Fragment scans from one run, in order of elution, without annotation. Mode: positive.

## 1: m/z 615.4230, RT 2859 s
337.2143 <12.35>, 338.2176 <16.28>, 369.2408 <9.95>, 370.2440 <14.97>, 454.3499 <8.74>, 564.3872 <18.96>, 582.3981 <21.83>, 596.4131 <100.00>, 597.4158 <36.89>, 615.4263 <80.52>

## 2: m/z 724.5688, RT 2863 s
312.2291 <4.64>, 356.2507 <4.63>, 505.1065 <17.59>, 506.1095 <37.38>, 523.1154 <42.92>, 524.1191 <100.00>, 679.4133 <17.19>, 706.2048 <9.83>, 706.4850 <11.11>, 715.4969 <6.82>

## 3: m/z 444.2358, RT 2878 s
159.1017 <16.08>, 177.0677 <7.64>, 215.1279 <7.14>, 233.1385 <26.34>, 251.1046 <7.30>, 269.1151 <8.36>, 307.1307 <6.56>, 325.1412 <16.41>, 343.1518 <12.96>, 399.1780 <100.00>

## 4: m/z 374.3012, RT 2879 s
339.2182 <16.46>, 347.0664 <4.45>, 352.2383 <4.14>, 355.2225 <6.60>, 357.2029 <17.68>, 357.2287 <100.00>

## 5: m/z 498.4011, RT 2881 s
337.2119 <32.37>, 354.2387 <25.83>, 355.2228 <23.38>, 372.2490 <6.95>, 382.2338 <17.22>, 454.3464 <13.44>, 481.3022 <48.61>, 481.3380 <100.00>, 482.2848 <20.36>, 482.3441 <14.05>

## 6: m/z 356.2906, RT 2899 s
198.1488 <6.13>, 241.1548 <4.85>, 269.1859 <8.42>, 282.1937 <5.15>, 290.7069 <5.95>, 338.2156 <100.00>, 338.2819 <4.09>, 339.1908 <4.38>, 347.2490 <13.89>, 347.7409 <29.42>

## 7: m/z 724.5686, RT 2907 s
227.1654 <5.96>, 505.1054 <17.46>, 506.1090 <28.54>, 523.1166 <47.29>, 524.1193 <100.00>, 539.4953 <6.30>, 678.5048 <7.43>, 679.4130 <12.61>, 701.4314 <6.74>, 714.0311 <6.50>

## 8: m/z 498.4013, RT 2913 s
255.1701 <15.17>, 337.2118 <34.57>, 354.2383 <25.12>, 355.2226 <26.76>, 382.2328 <19.58>, 454.3472 <13.82>, 481.3020 <62.99>, 481.3379 <100.00>, 482.2852 <18.30>, 482.3435 <16.19>

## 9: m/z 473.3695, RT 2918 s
324.1995 <12.23>, 337.2128 <13.81>, 338.2155 <34.72>, 354.2393 <11.57>, 355.2227 <17.70>, 356.2260 <44.26>, 438.2996 <10.86>, 455.2955 <100.00>, 455.3214 <83.89>, 456.3095 <19.96>

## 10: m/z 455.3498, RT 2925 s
209.1650 <22.95>, 210.1682 <21.50>, 226.1914 <7.67>, 227.1949 <7.31>, 336.2283 <7.84>, 337.2316 <22.99>, 418.3259 <7.87>, 436.3363 <98.05>, 437.3394 <8.18>, 455.3494 <100.00>

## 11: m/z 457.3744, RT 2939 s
244.2021 <17.15>, 330.2751 <12.63>, 337.2124 <12.74>, 354.2389 <28.12>, 422.3015 <31.20>, 436.3365 <10.50>, 438.3421 <82.71>, 439.3255 <56.10>, 439.3484 <36.23>, 440.3119 <100.00>

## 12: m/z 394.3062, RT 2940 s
180.1383 <11.10>, 181.1416 <7.34>, 197.1649 <14.53>, 198.1489 <15.64>, 198.1682 <9.89>, 199.1522 <10.82>, 307.2016 <60.35>, 308.2050 <100.00>, 376.2957 <9.11>, 377.2993 <43.55>

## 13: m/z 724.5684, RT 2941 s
198.8428 <7.03>, 348.3372 <7.04>, 398.2258 <7.38>, 506.1050 <18.87>, 523.1136 <36.18>, 524.1171 <100.00>, 616.1726 <19.03>, 651.2856 <7.18>, 679.4128 <18.88>, 698.2994 <8.72>

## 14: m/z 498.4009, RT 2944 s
337.2125 <31.03>, 354.2389 <25.34>, 355.2232 <20.13>, 382.2338 <18.59>, 391.7444 <9.88>, 454.3459 <10.51>, 481.3029 <46.63>, 481.3387 <100.00>, 482.2859 <14.58>, 482.3451 <13.67>

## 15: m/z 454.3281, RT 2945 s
209.1651 <29.30>, 210.1491 <10.89>, 210.1682 <5.04>, 226.1915 <9.64>, 336.2283 <18.79>, 337.2311 <5.70>, 417.3229 <4.36>, 435.3335 <92.53>, 436.3368 <100.00>

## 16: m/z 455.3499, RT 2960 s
209.1649 <24.91>, 210.1681 <22.60>, 226.1914 <8.14>, 227.1948 <7.74>, 336.2282 <8.56>, 337.2315 <23.18>, 418.3258 <8.62>, 436.3362 <94.53>, 437.3392 <8.74>, 455.3493 <100.00>

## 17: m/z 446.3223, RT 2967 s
308.1601 <14.56>, 347.8492 <47.71>, 380.7513 <35.40>, 401.1746 <100.00>, 429.0018 <19.08>, 429.0703 <11.45>, 430.0897 <11.22>, 437.2933 <13.60>, 437.3306 <15.76>, 437.8216 <61.23>

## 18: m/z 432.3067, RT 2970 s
320.9191 <11.84>, 322.9160 <8.59>, 387.0906 <11.92>, 414.0801 <100.00>, 414.2318 <6.44>

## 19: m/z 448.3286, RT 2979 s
205.1337 <81.45>, 255.1709 <23.40>, 327.1248 <23.25>, 336.2280 <49.90>, 430.2268 <100.00>, 431.3020 <60.64>, 438.3194 <66.26>, 438.3440 <51.71>, 438.8241 <86.67>, 439.3278 <31.91>

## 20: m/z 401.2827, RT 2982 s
210.1491 <6.01>, 228.1596 <4.52>, 242.1753 <7.89>, 337.2123 <41.99>, 369.2384 <100.00>, 383.2542 <5.80>

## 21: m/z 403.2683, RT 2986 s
339.2181 <14.64>, 369.2381 <6.82>, 370.2419 <14.50>, 371.2442 <100.00>, 385.2601 <4.77>

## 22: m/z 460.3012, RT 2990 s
335.2366 <11.29>, 354.0760 <5.55>, 401.2538 <7.32>, 415.2547 <100.00>, 442.3189 <12.01>, 443.3062 <7.15>, 450.8103 <6.21>, 451.3278 <31.84>, 451.8186 <19.79>, 452.3109 <16.83>

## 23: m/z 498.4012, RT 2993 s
337.2124 <37.94>, 354.2391 <28.54>, 355.2230 <30.08>, 382.2336 <27.12>, 391.7432 <11.52>, 481.1305 <15.00>, 481.3025 <52.59>, 481.3384 <100.00>, 482.2857 <24.18>, 482.3438 <16.56>

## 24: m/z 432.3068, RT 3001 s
275.1964 <4.11>, 276.2001 <7.31>, 332.1971 <4.71>, 382.2054 <13.05>, 387.0910 <12.10>, 400.2165 <13.96>, 414.0802 <100.00>, 414.2322 <94.24>

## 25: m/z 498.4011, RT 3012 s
337.2056 <6.81>, 453.3453 <100.00>, 480.1295 <10.46>, 481.3406 <16.66>

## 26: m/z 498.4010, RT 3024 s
255.1713 <13.04>, 337.2133 <32.35>, 354.2405 <24.96>, 355.2247 <23.33>, 382.2354 <19.32>, 391.7446 <11.10>, 481.3045 <43.53>, 481.3404 <100.00>, 482.2874 <16.26>, 482.3454 <17.07>

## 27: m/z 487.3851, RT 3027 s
337.2140 <11.13>, 338.2158 <38.23>, 339.2180 <10.74>, 355.2230 <21.56>, 356.2270 <48.58>, 369.2527 <9.47>, 387.2633 <8.21>, 469.1867 <11.88>, 469.3090 <100.00>, 470.3121 <33.62>

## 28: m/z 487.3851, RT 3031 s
241.1547 <9.21>, 296.1605 <17.58>, 328.1866 <100.00>, 337.2108 <6.24>, 357.2293 <14.59>, 442.8578 <6.65>, 456.2343 <17.70>, 470.0848 <20.24>, 470.2862 <53.76>, 471.3163 <9.60>

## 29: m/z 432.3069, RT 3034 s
210.9502 <5.43>, 320.9192 <18.40>, 322.9164 <15.72>, 387.0902 <17.61>, 414.0800 <100.00>, 414.2318 <8.08>

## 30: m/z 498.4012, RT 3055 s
337.2119 <36.43>, 354.2384 <27.10>, 355.2229 <21.35>, 372.2492 <12.07>, 382.2332 <22.03>, 454.3455 <10.89>, 481.3021 <59.18>, 481.3380 <100.00>, 482.2852 <19.45>, 482.3439 <15.67>

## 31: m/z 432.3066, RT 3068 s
210.9499 <4.53>, 320.9191 <27.03>, 322.9163 <20.06>, 387.0903 <21.28>, 396.0496 <5.15>, 414.0801 <100.00>, 414.2311 <7.65>

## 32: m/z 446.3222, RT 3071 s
404.2830 <100.00>, 404.7847 <54.64>, 405.2861 <8.89>, 429.0707 <11.75>, 429.2223 <9.75>, 429.2864 <29.69>, 430.2701 <6.65>, 437.8218 <8.36>, 438.2955 <8.11>, 438.8303 <13.99>

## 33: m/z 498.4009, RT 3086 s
255.1718 <10.87>, 337.2131 <28.59>, 354.2405 <25.10>, 355.2242 <20.81>, 382.2354 <23.25>, 436.2642 <19.19>, 481.3045 <51.66>, 481.3403 <100.00>, 482.2879 <21.25>, 482.3445 <17.00>

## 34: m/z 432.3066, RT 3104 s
210.9503 <5.80>, 320.9191 <26.98>, 321.9220 <6.52>, 322.9160 <17.90>, 332.1969 <4.23>, 333.2003 <7.03>, 387.0904 <24.77>, 396.0504 <4.68>, 414.0800 <100.00>, 414.2322 <51.51>

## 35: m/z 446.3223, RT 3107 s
291.1924 <14.43>, 350.2076 <22.03>, 354.2392 <15.93>, 402.1779 <17.31>, 429.0708 <31.96>, 429.2230 <48.32>, 429.2863 <100.00>, 430.2690 <22.80>, 437.8223 <64.79>, 438.3252 <31.05>

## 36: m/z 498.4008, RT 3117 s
255.1701 <9.17>, 337.2116 <32.25>, 354.2385 <24.68>, 355.2228 <23.72>, 382.2335 <19.90>, 391.7437 <9.86>, 481.3019 <52.00>, 481.3377 <100.00>, 482.2855 <18.40>, 482.3428 <14.69>

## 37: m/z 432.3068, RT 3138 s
210.9502 <10.31>, 251.1637 <4.62>, 318.9226 <5.83>, 320.9191 <41.02>, 322.9159 <25.05>, 333.2004 <4.28>, 387.0904 <23.83>, 414.0799 <100.00>, 414.2317 <21.06>, 423.3080 <10.60>

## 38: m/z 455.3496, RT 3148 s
209.1649 <21.33>, 210.1682 <19.75>, 226.1914 <7.21>, 227.1948 <7.11>, 336.2282 <7.65>, 337.2315 <21.22>, 418.3258 <7.50>, 436.3362 <100.00>, 437.3392 <7.98>, 455.3493 <93.70>

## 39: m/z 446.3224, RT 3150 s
198.1489 <12.19>, 375.2989 <14.34>, 383.8123 <10.74>, 403.7905 <11.16>, 429.0718 <14.45>, 429.2862 <35.28>, 437.8217 <11.55>, 438.3421 <11.09>, 438.8300 <100.00>, 439.3317 <57.91>

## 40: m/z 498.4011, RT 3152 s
255.1703 <10.35>, 337.2122 <28.27>, 354.2388 <20.12>, 355.2225 <20.20>, 382.2331 <18.26>, 454.3474 <12.60>, 481.3021 <40.50>, 481.3378 <100.00>, 482.2854 <17.20>, 482.3437 <16.30>

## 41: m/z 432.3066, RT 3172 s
208.9533 <4.01>, 318.9216 <4.82>, 320.9188 <25.29>, 322.9161 <19.07>, 387.0905 <17.64>, 414.0800 <100.00>, 414.2313 <4.24>, 415.1877 <4.61>

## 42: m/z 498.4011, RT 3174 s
337.2138 <5.37>, 369.2398 <100.00>, 453.3454 <66.94>, 466.3295 <65.67>, 481.3405 <14.51>

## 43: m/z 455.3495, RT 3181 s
209.1650 <21.31>, 210.1682 <20.25>, 226.1914 <7.26>, 227.1949 <7.28>, 336.2282 <7.95>, 337.2316 <21.89>, 418.3259 <7.64>, 436.3363 <100.00>, 437.3392 <8.60>, 455.3494 <94.82>

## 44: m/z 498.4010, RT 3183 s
255.1703 <10.38>, 337.2115 <33.64>, 354.2384 <25.56>, 355.2224 <23.01>, 382.2335 <18.58>, 391.7428 <8.85>, 481.3018 <54.39>, 481.3380 <100.00>, 482.2853 <21.53>, 482.3437 <17.38>

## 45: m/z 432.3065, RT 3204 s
210.9501 <5.40>, 320.9192 <25.10>, 322.9161 <15.28>, 357.0781 <8.78>, 358.0816 <53.03>, 387.0905 <22.73>, 396.0513 <4.90>, 396.0971 <5.81>, 414.0791 <100.00>, 414.2321 <11.22>

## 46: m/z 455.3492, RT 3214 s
209.1650 <21.64>, 210.1682 <19.47>, 226.1915 <6.95>, 227.1950 <6.65>, 336.2283 <7.95>, 337.2317 <21.35>, 418.3260 <7.35>, 436.3364 <100.00>, 437.3394 <8.44>, 455.3495 <91.02>

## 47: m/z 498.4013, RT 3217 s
255.1696 <10.01>, 337.2121 <29.27>, 354.2387 <20.97>, 355.2226 <24.50>, 382.2334 <17.40>, 391.7430 <13.78>, 481.3019 <61.38>, 481.3376 <100.00>, 482.2841 <17.21>, 482.3433 <17.90>

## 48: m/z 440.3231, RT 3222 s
337.2123 <6.74>, 354.2387 <5.68>, 355.2229 <32.45>, 395.0660 <14.70>, 395.1245 <4.91>, 412.0934 <5.44>, 413.0768 <100.00>, 422.1139 <4.13>, 422.3014 <14.90>

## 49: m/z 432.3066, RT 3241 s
208.9529 <4.46>, 210.9505 <6.98>, 320.9193 <32.40>, 321.9222 <4.79>, 322.9161 <20.32>, 387.0906 <24.35>, 396.0547 <5.15>, 414.0797 <100.00>, 414.2315 <7.03>

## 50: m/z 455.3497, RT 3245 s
209.1649 <20.19>, 210.1681 <18.97>, 226.1914 <7.04>, 227.1948 <6.75>, 336.2282 <7.64>, 337.2315 <20.42>, 418.3258 <6.87>, 436.3362 <100.00>, 437.3391 <8.72>, 455.3492 <87.35>

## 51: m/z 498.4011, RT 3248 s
255.1699 <10.19>, 337.2119 <28.30>, 354.2386 <24.46>, 355.2224 <25.15>, 382.2337 <17.75>, 391.7435 <10.96>, 481.3018 <50.98>, 481.3379 <100.00>, 482.2850 <16.72>, 482.3432 <13.77>

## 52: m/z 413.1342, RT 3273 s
340.7510 <5.85>, 341.2524 <7.14>, 395.0659 <11.30>, 395.2780 <9.84>, 395.7794 <21.13>, 396.0689 <10.86>, 396.2850 <18.48>, 404.2826 <58.20>, 404.7847 <100.00>, 405.2859 <24.37>

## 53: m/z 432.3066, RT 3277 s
208.9533 <6.35>, 210.9506 <9.28>, 251.1647 <5.43>, 320.9192 <42.65>, 321.9214 <6.17>, 322.9160 <32.10>, 386.0880 <5.30>, 387.0905 <38.94>, 414.0799 <100.00>, 414.2317 <7.59>

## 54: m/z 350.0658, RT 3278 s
304.0240 <11.11>, 322.0344 <100.00>, 350.0658 <43.21>

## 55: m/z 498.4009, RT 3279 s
337.2113 <38.21>, 354.2386 <24.44>, 355.2228 <22.31>, 371.2651 <12.38>, 382.2337 <16.69>, 454.3462 <14.65>, 481.3018 <51.86>, 481.3378 <100.00>, 482.2848 <23.47>, 482.3431 <17.48>

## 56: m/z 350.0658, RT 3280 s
304.0240 <15.44>, 322.0344 <100.00>, 350.0658 <49.10>

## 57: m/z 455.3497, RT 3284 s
209.1650 <20.68>, 210.1682 <20.12>, 226.1915 <7.03>, 227.1949 <6.82>, 336.2284 <8.00>, 337.2317 <21.52>, 418.3260 <7.92>, 436.3364 <100.00>, 437.3394 <8.36>, 455.3495 <90.58>

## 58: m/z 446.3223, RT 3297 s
173.0962 <39.00>, 347.8496 <38.33>, 383.2067 <99.73>, 401.1751 <100.00>, 428.0397 <40.86>, 428.2429 <72.72>, 429.0043 <35.98>, 430.0874 <40.19>, 437.3312 <40.51>, 437.8225 <80.11>

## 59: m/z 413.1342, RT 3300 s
341.2528 <9.53>, 395.0663 <5.92>, 395.2768 <6.24>, 395.7791 <15.55>, 396.0687 <10.56>, 396.1277 <6.35>, 396.2851 <20.01>, 404.2826 <50.68>, 404.7845 <100.00>, 405.2861 <22.63>

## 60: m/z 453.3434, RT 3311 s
209.1664 <19.43>, 210.1504 <5.81>, 226.1930 <11.93>, 336.2306 <21.03>, 417.3258 <4.69>, 435.3363 <93.26>, 436.3396 <28.17>, 453.3465 <100.00>

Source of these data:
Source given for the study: environmental samples
Instrument: LTQ Orbitrap Velos Pro
Material: stream water
Time: day 0
Setting: East Elk stream
Health: hydraulic fracturing unimpacted
Treatment: DBNPA biocide
Microcosm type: abiotic
Title: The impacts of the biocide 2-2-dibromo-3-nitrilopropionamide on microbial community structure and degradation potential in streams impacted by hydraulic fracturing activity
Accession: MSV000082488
